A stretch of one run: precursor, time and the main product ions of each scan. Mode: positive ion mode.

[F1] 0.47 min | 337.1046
m/z 相対強度
57.9983 1
86.0968 1
88.0395 1
102.0555 1
103.0393 1
122.0271 1
127.0397 1
149.0124 1
159.0768 1
161.0189 1
164.9845 1
177.0063 1
217.0384 1
223.0214 1
337.1046 100

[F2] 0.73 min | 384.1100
m/z 相対強度
97.0286 7
115.0391 4
136.0615 5
140.0684 5
147.0763 5
157.0496 14
162.0779 7
188.0574 2
192.0514 3
206.0674 6
217.0706 2
234.0627 9
252.0728 100
253.0768 10
339.0751 4
384.1143 17

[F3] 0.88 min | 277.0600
m/z 相対強度
69.0702 4
95.0857 3
97.0646 3
99.0438 3
109.0648 3
132.1018 3
151.9768 5
185.0124 30
187.0050 11
189.1229 3
203.0227 100
204.0261 4
205.0157 6
218.0248 6
218.9280 4
221.0338 39
235.1697 23
248.0346 4
259.0482 4
259.1152 39
260.1170 4
277.0590 30

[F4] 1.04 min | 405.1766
m/z 相対強度
123.0806 3
140.0681 8
141.8125 2
162.0339 2
199.0643 35
217.0754 61
227.0594 15
245.0698 100
246.0729 10
263.0803 13
323.1532 3
341.1635 3
359.1751 9

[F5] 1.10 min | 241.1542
m/z 相対強度
89.0599 100
90.0631 57
91.0638 7
133.0860 27
134.0894 35
135.0904 4
151.0966 2
152.1000 2
178.1158 4
196.1261 3
241.1539 3

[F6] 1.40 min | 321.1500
m/z 相対強度
228.9786 2
241.1432 5
247.0488 7
303.1408 100
304.1447 13
321.1528 62

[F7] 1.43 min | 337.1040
m/z 相対強度
70.0657 1
86.0965 2
88.0395 2
89.0599 2
96.0445 2
101.0239 1
109.0650 1
119.0339 2
120.0808 3
127.0498 1
127.0755 2
135.1071 1
143.0629 1
145.8111 1
152.0710 1
166.0863 2
337.1040 100

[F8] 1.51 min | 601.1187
m/z 相対強度
169.1003 8
183.8057 7
213.1629 6
215.1524 6
226.1009 7
359.1530 28
377.1629 13
409.0977 10
421.1069 7
427.1086 14
439.1094 38
457.1205 100
458.1218 25
469.2118 7
475.1299 44
555.0862 30
573.0949 13

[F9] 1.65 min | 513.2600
m/z 相対強度
70.0656 3
84.0810 83
85.0844 2
89.0598 2
130.0864 100
131.0895 5
138.0551 3
169.0488 2
185.0422 5
206.0556 9
207.0631 6
267.0841 2
286.2187 3
329.0855 11
415.2963 29
416.2994 6
433.3095 10
451.1575 7
453.1348 2
513.2581 66

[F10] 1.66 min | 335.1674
m/z 相対強度
70.0656 2
303.1411 100
304.1445 15
335.1670 50

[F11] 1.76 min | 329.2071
m/z 相対強度
87.0442 3
89.0599 100
90.0632 37
91.0639 4
133.0860 40
134.0894 28
135.0905 3
177.1125 6
178.1157 6
329.2066 2

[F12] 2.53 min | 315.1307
m/z 相対強度
81.0701 4
105.0336 16
107.0493 8
121.0285 10
149.0599 100
150.0633 9
210.0915 5
211.0757 20
225.0912 9
227.1182 23
228.1215 4
237.0911 7
253.1348 4
255.1130 14
269.1283 13
270.1084 4
272.1158 5
279.1373 29
280.1407 6
287.1387 13
297.1221 11
315.1336 5

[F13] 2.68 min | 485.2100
m/z 相対強度
81.0703 27
85.0287 17
89.0599 30
93.0701 18
95.0857 26
99.0443 15
105.0699 16
107.0858 25
109.0649 18
109.1014 28
119.0857 15
121.1014 18
125.0967 16
127.1120 24
133.0859 16
133.1012 18
145.1008 18
149.0961 17
157.1007 15
177.0914 28
433.2969 26
485.2144 100

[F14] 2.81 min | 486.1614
m/z 相対強度
81.0701 52
89.0599 49
93.0700 34
95.0856 41
105.0702 29
107.0857 38
109.1012 32
120.0115 33
121.1013 29
131.0855 27
133.0863 27
133.1012 40
137.0964 28
145.1014 31
146.0271 43
147.1170 31
148.0039 34
157.1013 27
174.0221 34
267.1751 40
388.1941 45
486.1617 100

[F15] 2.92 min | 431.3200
m/z 相対強度
69.0703 48
81.0702 76
89.0599 100
93.0700 46
95.0857 81
97.1013 99
107.0856 75
109.1013 56
119.0856 44
121.1013 48
123.0805 64
125.0962 84
133.0860 64
133.1012 52
149.0961 45
157.1013 49
227.1269 44
269.1900 85
287.2007 66
349.2899 44
367.3009 45
431.3199 44

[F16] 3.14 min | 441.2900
m/z 相対強度
59.0497 16
67.0547 11
81.0702 22
83.0495 11
85.0287 18
89.0600 19
93.0702 16
95.0857 21
99.0444 11
101.0600 15
105.0700 13
107.0857 16
109.1014 15
121.1015 11
125.0962 12
133.1014 14
139.1119 19
143.1069 12
156.0116 14
165.0915 15
285.0208 16
441.2906 100

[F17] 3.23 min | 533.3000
m/z 相対強度
67.0547 11
81.0702 16
85.0285 11
85.0650 9
89.0597 9
93.0700 14
95.0856 20
107.0858 17
109.1016 18
119.0857 13
121.1012 12
125.0964 14
133.1016 13
157.1014 16
161.1324 10
175.1484 10
217.1226 19
221.1543 10
239.1627 15
305.1569 10
363.1629 20
533.2949 100

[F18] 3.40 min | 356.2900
m/z 相対強度
67.0547 54
81.0701 94
83.0857 53
85.0286 66
93.0701 66
95.0855 97
97.0649 93
99.0806 50
100.0758 56
105.0700 55
107.0857 74
109.1014 63
111.0805 50
119.0857 50
121.1012 60
133.1012 61
135.1169 59
147.1165 50
161.1328 49
293.2105 64
339.2687 61
356.2937 100

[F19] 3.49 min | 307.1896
m/z 相対強度
57.0704 12
59.0497 42
69.0703 12
79.0545 15
81.0702 10
83.0857 8
87.0442 9
93.0699 10
95.0857 11
97.0650 8
99.0806 9
105.0336 14
113.0597 13
125.0961 9
177.0910 22
191.1065 9
211.1690 9
243.1745 36
261.1850 8
289.1794 51
290.1834 13
307.1877 100

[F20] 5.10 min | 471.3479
m/z 相対強度
81.0702 10
95.0857 16
97.1011 7
107.0856 8
109.1013 12
121.1013 10
123.1168 10
149.0598 12
161.1328 11
189.1121 30
191.1795 8
339.2681 10
340.2754 10
341.2835 9
369.3175 8
381.3159 9
383.3327 8
411.3249 38
412.3310 11
427.3203 28
453.3378 21
471.3423 100

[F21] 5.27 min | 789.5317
m/z 相対強度
60.0812 2
86.0966 11
89.0599 2
125.0000 4
146.9820 3
184.0735 100
185.0769 6
310.2824 2
789.5338 13

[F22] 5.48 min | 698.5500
m/z 相対強度
55.0548 2
57.0704 4
59.0496 4
67.0547 2
69.0703 2
71.0860 4
81.0702 4
83.0856 3
87.0441 3
89.0598 22
95.0855 5
109.1011 3
133.0861 12
177.1120 3
311.2939 100
312.2975 18
447.3488 2

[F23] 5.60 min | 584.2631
m/z 相対強度
211.0861 3
227.1181 6
269.1042 3
271.1077 4
271.1438 3
286.1309 28
287.1342 4
297.1237 2
299.1386 100
300.1420 11
584.2628 4

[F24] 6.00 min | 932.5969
m/z 相対強度
57.0705 11
203.0344 2
233.0456 2
249.0394 10
251.0545 8
275.0190 9
277.0338 14
293.0298 2
303.0136 9
305.0286 10
321.0238 19
323.0401 11
349.0194 22
367.0298 13
395.0248 100
396.0288 13
413.0359 41
414.0401 4
447.3460 3
469.0981 27
525.1600 17

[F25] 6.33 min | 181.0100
m/z 相対強度
57.9353 4
98.9613 9
114.9563 2
116.9720 100
117.9796 3
125.9724 5
138.1027 3
139.0978 3
139.9880 94
140.0820 4
140.9960 17
141.0659 3
148.9620 4
164.0821 5
171.9777 2

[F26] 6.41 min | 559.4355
m/z 相対強度
57.0339 2
59.0497 14
87.0439 2
95.0854 3
117.0912 3
136.9716 2
219.0987 5
233.1150 100
234.1183 10
281.2488 2
283.2619 4

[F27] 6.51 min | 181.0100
m/z 相対強度
57.9353 4
59.0609 3
98.9613 10
114.9566 3
116.9720 100
117.9810 4
121.0760 2
125.9724 6
136.0865 2
138.1023 8
139.0865 4
139.0978 6
139.9879 98
140.0683 2
140.0818 7
140.9959 17
141.0657 4
148.9618 4
164.0820 7

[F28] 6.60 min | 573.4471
m/z 相対強度
233.1151 100
234.1189 10
261.1448 4
573.4483 26

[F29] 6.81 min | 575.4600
m/z 相対強度
57.0706 3
71.0860 2
85.1013 3
95.0857 2
101.0710 3
227.2012 39
235.1306 100
236.1344 9
296.8354 2
306.0381 2
575.4627 40

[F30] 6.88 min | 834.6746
m/z 相対強度
57.0706 4
59.0497 2
69.0704 4
81.0703 4
89.0600 4
95.0856 5
227.2010 100
228.2041 11
309.2784 64
310.2813 14

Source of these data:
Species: Homo sapiens
Instrument: Q Exactive
Method: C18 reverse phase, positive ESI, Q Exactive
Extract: ethanol-water (9:1)
Time: day 6
Material: feces
MassIVE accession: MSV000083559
